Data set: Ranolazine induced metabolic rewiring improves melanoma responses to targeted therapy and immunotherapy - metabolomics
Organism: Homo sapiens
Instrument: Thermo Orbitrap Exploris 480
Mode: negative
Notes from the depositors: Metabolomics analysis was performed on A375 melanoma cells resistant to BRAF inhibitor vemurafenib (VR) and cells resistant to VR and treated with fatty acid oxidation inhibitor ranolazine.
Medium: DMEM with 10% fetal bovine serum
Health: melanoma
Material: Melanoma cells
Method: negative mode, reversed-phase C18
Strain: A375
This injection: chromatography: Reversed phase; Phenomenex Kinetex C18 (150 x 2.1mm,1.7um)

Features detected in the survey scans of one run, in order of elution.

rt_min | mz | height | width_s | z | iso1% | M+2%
1.89 | 281.249 | 5.3e4 | 5 | - | - | -
1.90 | 151.040 | 7.2e4 | 6 | - | - | -
1.90 | 295.137 | 7.0e4 | 2 | - | - | -
1.90 | 436.928 | 5.6e4 | 5 | - | - | -
1.90 | 299.113 | 4.2e5 | 3 | 1 | 19 | -
1.91 | 161.100 | 2.8e5 | 9 | - | - | -
1.91 | 253.108 | 2.8e5 | 3 | - | - | -
1.91 | 165.041 | 2.3e5 | 2 | - | - | -
1.91 | 297.134 | 2.0e5 | 6 | - | - | -
1.91 | 417.177 | 1.5e5 | 5 | - | - | -
1.91 | 341.179 | 1.1e5 | 2 | - | - | -
1.91 | 235.098 | 8.7e4 | 2 | - | - | -
1.91 | 286.202 | 6.0e4 | 1 | - | - | -
1.91 | 241.181 | 6.0e4 | 9 | - | - | -
1.91 | 301.129 | 7.3e5 | 3 | 1 | 14 | -
1.91 | 315.145 | 7.0e5 | 4 | 1 | 18 | -
1.91 | 373.187 | 3.2e5 | 8 | - | - | -
1.91 | 387.166 | 2.0e5 | 7 | 1 | 24 | -
1.91 | 208.109 | 1.6e5 | 9 | - | - | -
1.91 | 213.056 | 1.5e5 | 2 | - | - | -
1.91 | 253.093 | 1.2e5 | 9 | - | - | -
1.91 | 225.077 | 1.2e5 | 6 | - | - | -
1.91 | 346.049 | 1.0e5 | 5 | - | - | -
1.91 | 283.137 | 1.0e5 | 2 | - | - | -
1.91 | 339.145 | 9.9e4 | 8 | - | - | -
1.91 | 369.156 | 9.6e4 | 8 | - | - | -
1.91 | 357.174 | 6.5e4 | 2 | - | - | -
1.91 | 375.239 | 6.4e4 | 2 | - | - | -
1.91 | 433.244 | 5.9e4 | 7 | - | - | -
1.91 | 225.062 | 5.5e4 | 2 | - | - | -
1.91 | 387.221 | 5.5e4 | 6 | - | - | -
1.91 | 501.234 | 5.3e4 | 2 | - | - | -
1.92 | 283.119 | 6.3e5 | 3 | 1 | 17 | -
1.92 | 534.984 | 3.0e5 | 1 | - | - | -
1.92 | 431.192 | 1.6e5 | 5 | - | - | -
1.92 | 506.990 | 1.4e5 | 2 | - | - | -
1.92 | 371.207 | 1.3e5 | 4 | - | - | -
1.92 | 227.202 | 1.2e5 | 12 | - | - | -
1.92 | 111.045 | 8.6e4 | 6 | - | - | -
1.92 | 193.087 | 6.4e4 | 8 | - | - | -
1.92 | 325.129 | 5.6e4 | 7 | - | - | -
1.92 | 361.150 | 2.6e5 | 6 | 1 | 21 | -
1.92 | 373.150 | 2.2e5 | 6 | - | - | -
1.92 | 347.171 | 2.1e5 | 9 | - | - | -
1.92 | 99.045 | 2.0e5 | 9 | - | - | -
1.92 | 319.176 | 1.2e5 | 4 | - | - | -
1.92 | 403.234 | 1.1e5 | 3 | - | - | -
1.92 | 329.233 | 9.1e4 | 3 | - | - | -
1.92 | 222.121 | 4.3e5 | 11 | - | - | -
1.92 | 310.164 | 2.0e5 | 1 | - | - | -
1.92 | 361.187 | 1.6e5 | 7 | - | - | -
1.92 | 277.184 | 1.5e5 | 3 | - | - | -
1.92 | 619.289 | 1.5e5 | 1 | - | - | -
1.92 | 167.071 | 7.3e4 | 12 | - | - | -
1.92 | 489.270 | 5.5e4 | 2 | - | - | -
1.92 | 97.030 | 5.2e4 | 5 | - | - | -
1.93 | 327.145 | 1.8e5 | 7 | - | - | -
1.93 | 309.153 | 1.6e5 | 2 | - | - | -
1.93 | 313.115 | 9.2e4 | 8 | - | - | -
1.93 | 307.159 | 8.2e4 | 1 | - | - | -
1.93 | 385.223 | 5.8e4 | 1 | - | - | -
1.93 | 365.140 | 2.5e5 | 1 | 1 | 37 | -
1.93 | 350.125 | 1.9e5 | 1 | - | - | -
1.93 | 187.134 | 1.8e5 | 2 | - | - | -
1.93 | 347.151 | 1.1e5 | 1 | - | - | -
1.93 | 266.147 | 1.1e5 | 1 | - | - | -
1.93 | 355.195 | 7.9e4 | 4 | - | - | -
1.93 | 225.150 | 7.9e4 | 5 | - | - | -
1.93 | 573.292 | 7.3e4 | 2 | - | - | -
1.93 | 267.160 | 6.4e4 | 4 | - | - | -
1.93 | 489.234 | 6.1e4 | 6 | - | - | -
1.94 | 237.098 | 7.2e5 | 10 | - | - | -
1.94 | 359.066 | 4.6e5 | 8 | - | - | -
1.94 | 333.135 | 4.5e5 | 1 | - | - | -
1.94 | 417.213 | 3.7e5 | 4 | 1 | 15 | -
1.94 | 241.145 | 3.6e5 | 6 | - | - | -
1.94 | 144.045 | 3.4e5 | 3 | - | - | -
1.94 | 201.150 | 3.3e5 | 2 | - | - | -
1.94 | 182.989 | 2.6e5 | 6 | - | - | -
1.94 | 305.033 | 1.7e5 | 6 | - | - | -
1.94 | 100.934 | 1.5e5 | 7 | - | - | -
1.94 | 341.161 | 1.4e5 | 9 | - | - | -
1.94 | 385.187 | 1.3e5 | 8 | - | - | -
1.94 | 445.208 | 1.3e5 | 6 | - | - | -
1.94 | 366.221 | 1.2e5 | 3 | - | - | -
1.94 | 208.105 | 1.2e5 | 8 | - | - | -
1.94 | 401.123 | 8.6e4 | 2 | - | - | -
1.94 | 374.190 | 7.7e4 | 5 | - | - | -
1.94 | 281.103 | 7.1e4 | 5 | - | - | -
1.94 | 475.182 | 6.0e4 | 4 | - | - | -
1.94 | 183.066 | 5.7e4 | 5 | - | - | -
1.94 | 304.036 | 5.6e4 | 2 | - | - | -
1.94 | 403.197 | 4.2e5 | 3 | - | - | -
1.94 | 357.192 | 3.0e5 | 3 | 1 | 21 | -
1.94 | 457.208 | 8.1e4 | 5 | - | - | -
1.94 | 475.218 | 6.9e4 | 8 | - | - | -
1.94 | 420.187 | 5.4e4 | 2 | - | - | -
1.95 | 317.197 | 2.6e5 | 2 | - | - | -
1.95 | 321.174 | 2.2e5 | 2 | - | - | -
1.95 | 275.114 | 1.1e5 | 2 | - | - | -
